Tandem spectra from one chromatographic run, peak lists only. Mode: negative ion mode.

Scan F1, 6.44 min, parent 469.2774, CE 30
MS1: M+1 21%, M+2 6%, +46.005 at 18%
Abundant [>30%]: 242.1499; 469.2726 | Less abundant [5-30%]: 59.0167; 61.9891; 145.0594; 226.1070; 226.1215

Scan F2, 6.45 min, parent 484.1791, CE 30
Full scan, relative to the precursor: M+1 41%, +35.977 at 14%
Abundant [>30%]: 241.0913; 484.1752 | Less abundant [5-30%]: 223.0871; 440.2604

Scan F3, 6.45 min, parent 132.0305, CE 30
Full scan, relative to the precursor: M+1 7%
Abundant [>30%]: 88.0443

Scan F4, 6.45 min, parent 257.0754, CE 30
Abundant [>30%]: 128.0354

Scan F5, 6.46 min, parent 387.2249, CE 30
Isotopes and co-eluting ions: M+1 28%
Abundant [>30%]: 145.0970

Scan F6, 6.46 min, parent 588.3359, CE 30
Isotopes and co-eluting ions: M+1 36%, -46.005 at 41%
Abundant [>30%]: 500.2800; 514.3084; 544.3205; 544.3539; 588.3310

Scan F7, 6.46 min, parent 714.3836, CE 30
Abundant [>30%]: 670.3752; 696.4591; 714.3770

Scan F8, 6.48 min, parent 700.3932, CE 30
Abundant [>30%]: 700.3978 | Less abundant [5-30%]: 537.0117; 618.0334; 656.3730; 678.8589; 682.4004 | Low abundance [<5%]: 72.0069; 131.0463; 621.3573; 682.3122

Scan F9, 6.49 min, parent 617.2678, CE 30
Abundant [>30%]: 141.0160; 599.3005

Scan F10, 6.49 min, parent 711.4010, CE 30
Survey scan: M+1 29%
Abundant [>30%]: 711.4034 | Less abundant [5-30%]: 681.3906 | Low abundance [<5%]: 131.0463; 681.4364; 693.3884

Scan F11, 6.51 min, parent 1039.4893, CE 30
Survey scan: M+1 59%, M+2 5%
Abundant [>30%]: 1039.4983 | Low abundance [<5%]: 986.8335; 995.4734; 1036.1940

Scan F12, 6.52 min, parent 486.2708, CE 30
Abundant [>30%]: 185.4908; 223.1084

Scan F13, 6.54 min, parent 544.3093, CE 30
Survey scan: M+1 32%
Abundant [>30%]: 514.3029; 544.3105 | Less abundant [5-30%]: 500.2800; 526.2950 | Low abundance [<5%]: 141.0163; 211.1208; 224.7821; 229.1326; 244.1667; 471.2212; 480.2586; 496.2966; 497.2670; 526.2375; 527.2885

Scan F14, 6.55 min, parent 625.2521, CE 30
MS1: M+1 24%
Abundant [>30%]: 625.2553 | Less abundant [5-30%]: 581.2368 | Low abundance [<5%]: 524.2095; 524.9906; 559.2595; 595.3221; 623.2616

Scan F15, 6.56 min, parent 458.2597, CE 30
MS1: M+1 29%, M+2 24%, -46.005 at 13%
Abundant [>30%]: 128.0364; 145.0954; 239.9964; 240.2418; 241.0759; 256.1320; 295.1247; 423.2260; 440.2307; 440.2816; 458.2648 | Less abundant [5-30%]: 126.0167; 127.0554; 180.1054; 181.0606; 241.7921; 242.8615; 243.0846

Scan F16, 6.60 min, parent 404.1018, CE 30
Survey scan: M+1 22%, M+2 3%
Abundant [>30%]: 61.9896 | Low abundance [<5%]: 59.0138

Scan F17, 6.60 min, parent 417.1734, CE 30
Abundant [>30%]: 59.0149; 145.0620; 241.0893; 329.2458; 334.9794; 354.9010; 372.2270 | Less abundant [5-30%]: 61.9923; 145.0980; 153.0325; 373.2329; 387.1681; 387.2053 | Low abundance [<5%]: 60.0178; 74.0246

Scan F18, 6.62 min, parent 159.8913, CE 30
Abundant [>30%]: 59.0148 | Less abundant [5-30%]: 60.0185; 61.9887; 72.0406; 99.9272; 142.8941; 159.8946 | Low abundance [<5%]: 88.0403

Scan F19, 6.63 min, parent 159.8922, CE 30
Abundant [>30%]: 59.0164 | Less abundant [5-30%]: 60.0162; 60.0233; 85.9338

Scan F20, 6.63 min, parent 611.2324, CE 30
Abundant [>30%]: 611.2411 | Less abundant [5-30%]: 446.9173; 581.2292 | Low abundance [<5%]: 390.1523

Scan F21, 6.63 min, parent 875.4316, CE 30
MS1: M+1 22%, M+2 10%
Abundant [>30%]: 875.4266 | Less abundant [5-30%]: 875.3715 | Low abundance [<5%]: 875.5244

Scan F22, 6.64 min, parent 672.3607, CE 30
Abundant [>30%]: 672.3672 | Less abundant [5-30%]: 628.2672; 628.3270 | Low abundance [<5%]: 141.0129; 654.3519

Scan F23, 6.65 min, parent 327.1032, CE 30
Abundant [>30%]: 141.0037; 178.0033; 186.0403; 208.0263; 265.1548 | Less abundant [5-30%]: 61.9906; 126.0514; 180.0197

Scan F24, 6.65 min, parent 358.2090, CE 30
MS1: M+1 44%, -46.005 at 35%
Abundant [>30%]: 145.0956

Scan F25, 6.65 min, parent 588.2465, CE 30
Abundant [>30%]: 544.2165; 544.3113 | Less abundant [5-30%]: 374.1487; 415.1783; 500.2908; 544.2881

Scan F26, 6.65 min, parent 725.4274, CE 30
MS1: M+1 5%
Abundant [>30%]: 698.4207; 725.4174 | Less abundant [5-30%]: 698.4441

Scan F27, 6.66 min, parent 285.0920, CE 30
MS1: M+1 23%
Abundant [>30%]: 140.0213

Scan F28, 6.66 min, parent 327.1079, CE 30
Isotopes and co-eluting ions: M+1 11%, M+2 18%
Abundant [>30%]: 141.0047; 178.0134; 208.0223; 265.1498 | Low abundance [<5%]: 61.9884

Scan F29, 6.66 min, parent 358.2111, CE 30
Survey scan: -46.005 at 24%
Abundant [>30%]: 145.0953

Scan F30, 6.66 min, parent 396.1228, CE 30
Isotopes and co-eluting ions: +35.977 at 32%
Abundant [>30%]: 72.9917; 73.0337; 101.0193; 113.0195

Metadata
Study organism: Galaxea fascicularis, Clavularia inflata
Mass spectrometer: ABI Sciex 6600 TripleTOF
Time: 72 h
Treatment: control (27 °C)
Method: HILIC, negative mode
Material: whole coral holobiont
This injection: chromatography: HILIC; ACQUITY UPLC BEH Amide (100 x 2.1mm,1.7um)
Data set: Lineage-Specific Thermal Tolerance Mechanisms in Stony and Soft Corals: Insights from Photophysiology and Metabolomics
